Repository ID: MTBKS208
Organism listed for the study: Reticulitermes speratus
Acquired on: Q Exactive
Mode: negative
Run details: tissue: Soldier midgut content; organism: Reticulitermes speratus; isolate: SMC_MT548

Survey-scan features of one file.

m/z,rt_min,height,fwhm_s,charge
231.8707,19.64,1.3e4,79,-
416.8815,19.64,1.3e4,9,-
608.8102,19.64,1.3e4,42,-
437.9888,19.64,1.3e4,14,-
453.8207,19.67,1.4e4,36,-
348.9396,19.70,1.7e4,42,-
313.2382,19.70,1.7e4,32,-
261.8507,19.70,1.6e4,62,-
410.8119,19.70,1.4e4,10,-
592.3246,19.78,2.9e4,22,-
343.0447,19.78,1.6e4,101,-
381.8595,19.78,1.6e4,41,-
325.8533,19.78,1.4e4,91,-
364.8865,19.81,1.8e4,48,-
469.8649,19.81,1.5e4,48,-
376.8904,19.81,1.4e4,43,-
308.9066,19.81,1.3e4,122,-
236.9289,19.85,2.3e4,16,-
294.8848,19.88,1.5e4,35,-
340.9065,19.88,1.4e4,30,-
346.8725,19.88,1.3e4,41,-
592.8359,19.91,1.8e4,84,-
443.8647,19.91,1.5e4,50,-
278.9870,19.91,1.4e4,117,-
291.8833,19.93,3.2e4,18,-
608.8097,19.93,2.0e4,63,-
253.9183,19.93,2.0e4,63,-
343.1237,19.93,1.8e4,24,-
348.8693,19.93,1.5e4,52,-
405.8639,19.93,1.4e4,16,-
475.2073,19.93,1.4e4,19,-
491.8245,19.93,1.3e4,38,-
487.8101,19.93,1.3e4,16,-
234.9120,19.93,1.3e4,37,-
384.8619,19.93,1.2e4,53,-
378.8665,19.93,1.2e4,27,-
355.1006,19.96,1.6e4,33,-
349.9442,19.96,1.5e4,37,-
378.9067,19.96,1.5e4,141,-
410.9341,19.96,1.3e4,46,-
